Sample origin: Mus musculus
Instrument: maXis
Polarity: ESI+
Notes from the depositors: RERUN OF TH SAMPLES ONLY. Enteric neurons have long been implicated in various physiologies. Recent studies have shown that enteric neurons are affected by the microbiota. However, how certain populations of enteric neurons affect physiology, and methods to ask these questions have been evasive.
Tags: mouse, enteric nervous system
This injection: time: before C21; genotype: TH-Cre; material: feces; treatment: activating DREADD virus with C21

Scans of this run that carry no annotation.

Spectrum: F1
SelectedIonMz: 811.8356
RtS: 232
productMz: [142.0635, 159.0908, 171.1111, 199.1062, 203.0798, 327.1674, 333.0635, 355.0422, 422.2442, 507.2592, 638.3491, 670.1794, 751.4376, 783.2600]
y: [0.213, 1.000, 0.499, 0.675, 0.394, 0.181, 0.368, 0.199, 0.208, 0.206, 0.265, 0.255, 0.214, 0.247]

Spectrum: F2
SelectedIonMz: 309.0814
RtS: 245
productMz: [167.0750, 192.0658, 204.0711, 205.0750, 206.0842, 207.0876, 217.0721, 232.0636, 234.0783, 235.0842, 250.9489, 263.0808, 264.0806, 281.0895]
y: [0.039, 0.041, 0.034, 0.056, 0.242, 0.072, 0.049, 0.055, 0.091, 0.050, 0.040, 1.000, 0.117, 0.095]

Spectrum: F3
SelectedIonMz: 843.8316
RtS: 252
productMz: [86.0967, 159.0910, 171.1127, 199.1078, 203.0779, 310.2140, 686.7674, 734.1745, 735.1777, 736.1731, 742.7982, 743.3018, 751.4297, 773.4165]
y: [0.109, 0.320, 0.342, 0.137, 0.122, 0.088, 0.094, 1.000, 0.281, 0.199, 0.094, 0.144, 0.098, 0.212]

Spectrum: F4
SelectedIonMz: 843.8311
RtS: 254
productMz: [86.0984, 142.0645, 157.0710, 159.0909, 203.0812, 210.0825, 223.0929, 281.1264, 283.1431, 304.0936, 327.1660, 350.1418, 622.0290, 734.1749]
y: [0.059, 0.180, 0.072, 1.000, 0.257, 0.076, 0.126, 0.067, 0.063, 0.058, 0.066, 0.059, 0.063, 0.082]

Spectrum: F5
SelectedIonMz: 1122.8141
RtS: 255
productMz: [86.0971, 115.0518, 130.0652, 142.0650, 159.0911, 160.0940, 203.0810, 281.1223, 387.1979, 406.2085, 451.1938, 656.7994, 665.7938, 781.2185]
y: [0.110, 0.070, 0.087, 0.106, 1.000, 0.136, 0.419, 0.087, 0.081, 0.073, 0.104, 0.067, 0.073, 0.116]

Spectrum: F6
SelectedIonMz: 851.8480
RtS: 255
productMz: [86.0952, 130.0654, 142.0651, 143.0711, 159.0905, 160.0947, 203.0798, 204.0855, 236.1008, 264.0958, 594.1791, 622.0341]
y: [0.076, 0.044, 0.136, 0.031, 1.000, 0.089, 0.253, 0.076, 0.053, 0.033, 0.035, 0.044]

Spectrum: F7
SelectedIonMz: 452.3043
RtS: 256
productMz: [95.0583, 110.0700, 111.0733, 112.0841, 123.0805, 156.0752, 157.0792, 222.1554, 241.1903, 388.2970, 406.3056, 407.3069, 408.3177, 452.3109]
y: [0.046, 0.474, 0.039, 0.036, 0.020, 0.326, 0.051, 0.024, 0.028, 0.021, 0.231, 0.089, 0.058, 1.000]

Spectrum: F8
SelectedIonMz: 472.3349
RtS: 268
productMz: [119.0855, 121.0984, 133.1008, 143.0837, 145.0997, 148.1195, 158.1182, 161.1294, 173.1308, 187.1434, 220.1672, 227.1753, 369.1930, 430.2846]
y: [0.319, 0.444, 0.436, 0.327, 0.452, 0.331, 0.552, 1.000, 0.387, 0.488, 0.351, 0.371, 0.343, 0.307]

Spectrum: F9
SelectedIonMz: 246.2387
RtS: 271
productMz: [84.9597, 88.0745, 102.0901, 106.0845, 124.0848, 148.0828, 202.2135, 228.2307, 246.2418]
y: [0.036, 0.041, 0.043, 0.069, 0.116, 0.041, 0.076, 0.173, 1.000]

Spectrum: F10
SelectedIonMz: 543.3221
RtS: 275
productMz: [130.9998, 188.9194, 236.9640, 253.1914, 429.2290, 462.1435, 500.3404, 527.1998, 543.3288]
y: [0.031, 0.044, 0.031, 0.034, 0.063, 0.031, 0.030, 0.038, 1.000]

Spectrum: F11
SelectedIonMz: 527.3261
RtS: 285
productMz: [107.0845, 133.1000, 173.1319, 175.1480, 187.1470, 199.1476, 221.1503, 231.1697, 433.3147, 451.3195, 452.3232, 465.3349, 469.3315, 527.3336]
y: [0.128, 0.087, 0.117, 0.247, 0.090, 0.096, 0.111, 0.092, 0.096, 0.139, 0.095, 0.095, 0.106, 1.000]

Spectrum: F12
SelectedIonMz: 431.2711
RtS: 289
productMz: [93.0699, 131.0836, 161.1334, 193.1182, 355.2618, 356.2674, 373.2667, 429.2310, 431.2765]
y: [0.043, 0.035, 0.052, 0.051, 0.113, 0.040, 0.040, 0.050, 1.000]

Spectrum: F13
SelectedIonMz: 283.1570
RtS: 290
productMz: [105.0693, 121.1018, 159.1154, 161.1317, 187.1046, 191.1079, 197.1057, 199.1476, 200.1119, 206.1135, 215.1171, 224.1246, 233.1291, 271.1234]
y: [0.130, 0.159, 0.211, 0.200, 0.186, 0.139, 0.157, 0.134, 0.200, 0.302, 0.307, 1.000, 0.250, 0.131]

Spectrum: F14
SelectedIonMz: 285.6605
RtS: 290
productMz: [95.0843, 133.1000, 159.1160, 161.1339, 169.0920, 187.1058, 191.1073, 196.1103, 197.1073, 200.1120, 206.1127, 215.1183, 224.1232, 233.1282]
y: [0.148, 0.138, 0.118, 0.117, 0.118, 0.190, 0.161, 0.172, 0.249, 0.154, 0.585, 0.756, 1.000, 0.304]

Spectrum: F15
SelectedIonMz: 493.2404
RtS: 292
productMz: [149.1319, 173.1321, 411.2229, 429.2317, 445.2282, 446.2260, 447.2430, 448.2448, 451.2479, 463.2375, 465.2519, 466.2555, 481.2458, 483.2594]
y: [0.089, 0.119, 0.155, 0.202, 0.240, 0.096, 0.867, 0.275, 0.099, 0.165, 1.000, 0.399, 0.187, 0.187]

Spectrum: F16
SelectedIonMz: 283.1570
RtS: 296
productMz: [107.0860, 119.0839, 133.0994, 159.1147, 161.1308, 181.0871, 196.0932, 197.1069, 200.1134, 206.1134, 215.1179, 224.1228, 233.1283, 269.1051]
y: [0.211, 0.199, 0.218, 0.310, 0.207, 0.168, 0.308, 0.365, 0.259, 0.720, 0.967, 1.000, 0.450, 0.171]

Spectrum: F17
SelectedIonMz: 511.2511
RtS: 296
productMz: [355.2607, 411.2182, 429.2274, 447.2419, 448.2436, 449.2434, 456.2560, 465.2540, 465.7495, 466.2552, 474.2565, 474.7586, 483.2613, 511.2537]
y: [0.122, 0.112, 0.242, 0.993, 0.163, 0.092, 0.100, 1.000, 0.079, 0.324, 0.172, 0.107, 0.436, 0.260]

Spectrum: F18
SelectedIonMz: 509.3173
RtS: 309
productMz: [445.2209, 481.2495, 509.3232]
y: [0.033, 0.078, 1.000]

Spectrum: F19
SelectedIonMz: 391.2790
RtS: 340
productMz: [107.0855, 145.1002, 149.1313, 159.1152, 199.1469, 201.1619, 213.1626, 215.1775, 227.1422, 309.2566, 310.2591, 337.2520, 355.2629, 356.2678]
y: [0.129, 0.574, 0.188, 0.157, 0.284, 0.199, 0.130, 0.230, 0.115, 1.000, 0.202, 0.258, 0.528, 0.139]

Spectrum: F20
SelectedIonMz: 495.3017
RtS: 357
productMz: [149.1327, 181.0792, 431.2475, 437.2633, 449.2587, 467.2640, 493.2896, 495.3073]
y: [0.052, 0.052, 0.096, 0.167, 0.048, 0.050, 0.066, 1.000]

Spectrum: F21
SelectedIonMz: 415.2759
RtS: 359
productMz: [107.0853, 109.1045, 121.0985, 133.0996, 149.1323, 161.1303, 163.1493, 203.1790, 215.1776, 357.2760, 358.2795, 395.2220, 413.2653, 415.2817]
y: [0.032, 0.021, 0.039, 0.021, 0.020, 0.024, 0.021, 0.024, 0.033, 0.124, 0.032, 0.042, 0.192, 1.000]

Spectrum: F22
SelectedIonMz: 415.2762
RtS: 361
productMz: [119.0858, 135.1147, 149.1310, 159.1149, 161.1300, 175.1459, 221.1478, 261.1821, 331.2183, 357.2791, 358.2780, 413.2646, 415.2814]
y: [0.034, 0.062, 0.047, 0.041, 0.039, 0.032, 0.052, 0.033, 0.040, 0.096, 0.038, 0.423, 1.000]

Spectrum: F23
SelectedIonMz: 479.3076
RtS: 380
productMz: [387.9617, 479.3145]
y: [0.055, 1.000]

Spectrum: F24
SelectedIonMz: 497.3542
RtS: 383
productMz: [121.0976, 135.1165, 173.1290, 263.2000, 427.1555, 440.3679, 495.3089, 497.3594]
y: [0.034, 0.036, 0.034, 0.055, 0.051, 0.043, 0.284, 1.000]

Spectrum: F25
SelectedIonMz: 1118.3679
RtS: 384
productMz: [497.3595, 498.3615, 644.0103, 645.0132]
y: [0.400, 0.102, 1.000, 0.163]

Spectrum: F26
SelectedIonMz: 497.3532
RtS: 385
productMz: [135.1149, 147.1137, 189.1647, 207.1715, 219.1765, 243.2091, 439.3529, 495.3123, 497.3602]
y: [0.036, 0.040, 0.033, 0.030, 0.044, 0.033, 0.040, 0.116, 1.000]

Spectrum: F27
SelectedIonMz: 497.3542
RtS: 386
productMz: [124.0373, 177.1618, 188.9199, 495.3223, 497.3590]
y: [0.066, 0.055, 0.051, 0.097, 1.000]

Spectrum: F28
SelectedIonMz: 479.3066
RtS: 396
productMz: [479.3141]
y: [1.000]

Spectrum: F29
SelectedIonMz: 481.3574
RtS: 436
productMz: [95.0830, 149.1357, 163.1474, 175.1488, 187.1485, 189.1604, 203.1797, 207.1723, 217.1948, 247.2113, 423.3642, 441.3719, 479.3144, 481.3636]
y: [0.074, 0.046, 0.076, 0.077, 0.049, 0.053, 0.095, 0.057, 0.044, 0.051, 0.101, 0.061, 0.088, 1.000]

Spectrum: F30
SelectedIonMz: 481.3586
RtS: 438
productMz: [107.0871, 133.1009, 135.1158, 137.1320, 147.1141, 163.1447, 175.1482, 189.1626, 203.1795, 215.1768, 221.1880, 423.3617, 441.3727, 481.3638]
y: [0.067, 0.169, 0.088, 0.083, 0.065, 0.074, 0.105, 0.071, 0.126, 0.123, 0.064, 0.138, 0.076, 1.000]

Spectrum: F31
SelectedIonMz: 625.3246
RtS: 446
productMz: [393.9713, 477.9887, 540.0067, 558.0149, 622.0288, 623.0322, 625.3334]
y: [0.034, 0.051, 0.118, 0.037, 1.000, 0.266, 0.040]

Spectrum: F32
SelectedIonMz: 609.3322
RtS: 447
productMz: [479.3517, 567.3165, 607.3269, 609.3396]
y: [0.014, 0.011, 0.101, 1.000]

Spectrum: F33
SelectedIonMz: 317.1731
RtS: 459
productMz: [110.9753, 111.9813, 115.9742, 128.9844, 146.9940, 181.0486, 203.0570, 227.0970]
y: [1.000, 0.738, 0.818, 0.675, 0.936, 0.619, 0.794, 0.730]

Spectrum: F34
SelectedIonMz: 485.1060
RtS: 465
productMz: [80.9470, 128.9514, 319.1018, 485.1127]
y: [0.079, 0.071, 0.065, 1.000]

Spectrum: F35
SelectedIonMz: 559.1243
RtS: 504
productMz: [226.9511, 301.2172, 559.1306]
y: [0.020, 0.022, 1.000]

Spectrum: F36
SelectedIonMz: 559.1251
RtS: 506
productMz: [209.0255, 357.0661, 557.2529, 559.1309]
y: [0.020, 0.023, 0.021, 1.000]

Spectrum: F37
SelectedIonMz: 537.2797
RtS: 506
productMz: [223.0626, 225.0390, 266.9977, 285.0105, 287.0036, 299.0653, 355.0703, 356.0690, 357.0715, 435.2593, 449.2384, 507.2709, 535.2713, 537.2856]
y: [0.195, 0.082, 0.133, 0.263, 0.083, 0.105, 0.223, 0.090, 0.081, 0.069, 0.081, 0.072, 0.751, 1.000]

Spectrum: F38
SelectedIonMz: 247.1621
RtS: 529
productMz: [83.0590, 107.0586, 124.0860, 125.0889, 148.0848, 165.1150, 166.1178]
y: [0.042, 0.065, 1.000, 0.142, 0.258, 0.073, 0.039]

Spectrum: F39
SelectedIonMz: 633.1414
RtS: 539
productMz: [184.8873, 225.0520, 300.0625, 355.0744, 356.0673, 357.0660, 358.0669, 373.0979, 633.1502]
y: [0.010, 0.012, 0.014, 0.015, 0.009, 0.031, 0.011, 0.011, 1.000]

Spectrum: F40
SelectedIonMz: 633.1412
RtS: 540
productMz: [184.8861, 223.0609, 224.0651, 281.0578, 285.0082, 286.0070, 287.0074, 299.0615, 301.0598, 356.0699, 357.0699, 361.0221, 362.0213, 633.1497]
y: [0.008, 0.015, 0.017, 0.009, 0.011, 0.008, 0.008, 0.014, 0.008, 0.009, 0.030, 0.007, 0.007, 1.000]

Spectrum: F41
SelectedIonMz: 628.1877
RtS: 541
productMz: [207.0339, 223.0623, 224.0639, 225.0399, 266.9980, 281.0521, 285.0097, 299.0599, 300.0630, 341.0160, 355.0694, 356.0731, 357.0665, 359.0303]
y: [0.194, 0.368, 0.148, 0.241, 0.306, 0.248, 0.326, 0.423, 0.154, 0.158, 1.000, 0.248, 0.255, 0.161]

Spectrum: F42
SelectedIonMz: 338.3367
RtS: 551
productMz: [83.0848, 93.0690, 95.0846, 97.0638, 97.1001, 100.0750, 107.0846, 109.1002, 111.0795, 114.0903, 121.0996, 135.1157, 149.1313, 338.3401]
y: [0.759, 0.445, 0.603, 0.491, 1.000, 0.470, 0.459, 0.469, 0.501, 0.586, 0.659, 0.740, 0.639, 0.706]

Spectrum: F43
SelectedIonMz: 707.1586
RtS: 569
productMz: [227.0394, 281.0507, 284.8134, 299.0658, 355.0618, 357.0692, 360.0372, 361.0273, 372.0964, 707.1686]
y: [0.009, 0.009, 0.020, 0.027, 0.009, 0.016, 0.011, 0.009, 0.009, 1.000]

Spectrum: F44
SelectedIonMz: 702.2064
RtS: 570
productMz: [149.0439, 223.0638, 225.0411, 281.0474, 285.0079, 299.0617, 341.0166, 355.0711, 356.0702, 359.0298, 360.0280, 371.1034, 429.0862, 430.0883]
y: [0.213, 0.414, 0.260, 0.130, 0.354, 0.436, 0.297, 1.000, 0.350, 0.445, 0.140, 0.301, 0.193, 0.175]

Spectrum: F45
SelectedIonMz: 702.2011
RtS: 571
productMz: [223.0609, 225.0429, 281.0497, 283.0511, 285.0086, 299.0608, 341.0140, 355.0677, 356.0695, 357.0703, 359.0269, 360.0284, 371.1008, 429.0865]
y: [0.357, 0.238, 0.182, 0.145, 0.235, 0.426, 0.186, 1.000, 0.553, 0.244, 0.558, 0.181, 0.203, 0.387]

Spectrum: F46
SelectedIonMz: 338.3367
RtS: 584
productMz: [81.0694, 83.0837, 86.0599, 93.0695, 95.0844, 97.0996, 107.0845, 109.0998, 114.0905, 121.1002, 135.1152, 149.1316, 303.3038, 338.3409]
y: [0.406, 0.603, 0.376, 0.534, 0.500, 0.780, 0.613, 0.350, 0.378, 0.436, 1.000, 0.481, 0.416, 0.812]

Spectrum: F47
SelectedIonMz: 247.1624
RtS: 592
productMz: [83.0594, 107.0599, 124.0855, 125.0884, 148.0851, 165.1128, 189.1138]
y: [0.034, 0.109, 1.000, 0.073, 0.295, 0.066, 0.037]

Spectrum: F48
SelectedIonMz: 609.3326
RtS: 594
productMz: [184.8837, 323.1417, 355.0615, 607.3226, 607.6995, 609.3386]
y: [0.063, 0.054, 0.065, 0.088, 0.052, 1.000]

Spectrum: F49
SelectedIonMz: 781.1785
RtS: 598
productMz: [223.0626, 285.0121, 299.0593, 300.0646, 301.0581, 355.0706, 356.0681, 357.0686, 359.0248, 361.0274, 372.0991, 373.1006, 431.0874, 781.1884]
y: [0.027, 0.017, 0.019, 0.017, 0.028, 0.069, 0.060, 0.038, 0.016, 0.020, 0.023, 0.018, 0.017, 1.000]

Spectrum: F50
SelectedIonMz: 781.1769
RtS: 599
productMz: [223.0624, 225.0622, 299.0630, 300.0566, 343.0125, 355.0689, 356.0679, 357.0665, 358.0679, 359.0259, 360.0244, 361.0237, 373.0935, 781.1870]
y: [0.037, 0.039, 0.021, 0.029, 0.024, 0.064, 0.024, 0.073, 0.029, 0.036, 0.026, 0.026, 0.029, 1.000]

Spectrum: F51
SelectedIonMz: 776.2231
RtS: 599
productMz: [149.0429, 223.0630, 225.0434, 266.9984, 281.0544, 286.0098, 299.0627, 341.0147, 355.0699, 356.0696, 357.0648, 359.0266, 371.0993, 429.0858]
y: [0.145, 0.407, 0.134, 0.138, 0.219, 0.138, 0.525, 0.238, 1.000, 0.424, 0.240, 0.340, 0.381, 0.363]

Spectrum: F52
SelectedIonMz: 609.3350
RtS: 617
productMz: [80.9493, 107.9645, 223.0906, 607.3205, 609.3378]
y: [0.049, 0.034, 0.034, 0.117, 1.000]

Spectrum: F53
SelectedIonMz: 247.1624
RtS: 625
productMz: [80.9467, 107.0596, 124.0860, 125.0891, 135.9689, 148.0851, 165.1133, 194.8706, 230.8859]
y: [0.100, 0.056, 1.000, 0.073, 0.122, 0.277, 0.072, 0.042, 0.088]

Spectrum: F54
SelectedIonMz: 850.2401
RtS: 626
productMz: [223.0635, 281.0496, 285.0091, 299.0608, 341.0161, 355.0697, 356.0699, 357.0679, 359.0281, 371.1016, 372.1001, 429.0902, 430.0885, 445.1195]
y: [0.242, 0.112, 0.178, 0.343, 0.138, 1.000, 0.380, 0.199, 0.274, 0.363, 0.129, 0.263, 0.137, 0.127]

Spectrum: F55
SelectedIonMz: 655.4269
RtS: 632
productMz: [443.3005, 445.2713, 446.2742, 460.2951, 461.2968, 462.2989, 655.4327]
y: [0.027, 0.172, 0.066, 0.700, 0.194, 0.036, 1.000]

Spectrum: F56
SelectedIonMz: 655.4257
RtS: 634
productMz: [115.9625, 190.8983, 196.8684, 209.0799, 221.1140, 267.1169, 445.2719, 446.2787, 460.2964, 461.2986, 462.3081, 478.3039, 653.4188, 655.4352]
y: [0.044, 0.029, 0.027, 0.033, 0.029, 0.031, 0.188, 0.076, 0.649, 0.241, 0.030, 0.030, 0.040, 1.000]

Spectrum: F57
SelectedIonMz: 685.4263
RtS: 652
productMz: [137.0565, 190.9018, 267.1252, 281.1334, 514.9931, 683.3319, 683.4352, 683.6162, 685.4359]
y: [0.062, 0.097, 0.069, 0.055, 0.058, 0.076, 0.089, 0.092, 1.000]

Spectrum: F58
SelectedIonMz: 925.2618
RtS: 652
productMz: [223.0628, 285.0103, 299.0607, 341.0192, 355.0698, 356.0698, 357.0653, 359.0281, 360.0295, 371.1006, 372.0985, 373.0948, 429.0883, 430.0898]
y: [0.190, 0.135, 0.263, 0.125, 1.000, 0.334, 0.190, 0.368, 0.168, 0.489, 0.177, 0.117, 0.331, 0.182]

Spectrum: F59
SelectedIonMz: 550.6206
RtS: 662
productMz: [80.9480, 175.0351, 237.1113, 251.1230, 267.1191, 295.1528, 298.3430, 547.3792]
y: [0.929, 0.564, 1.000, 0.779, 0.900, 0.943, 0.557, 0.621]

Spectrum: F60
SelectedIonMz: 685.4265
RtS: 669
productMz: [80.9458, 197.0780, 311.1464, 323.1490, 349.1623, 354.9823, 685.4353]
y: [0.015, 0.019, 0.013, 0.013, 0.013, 0.014, 1.000]
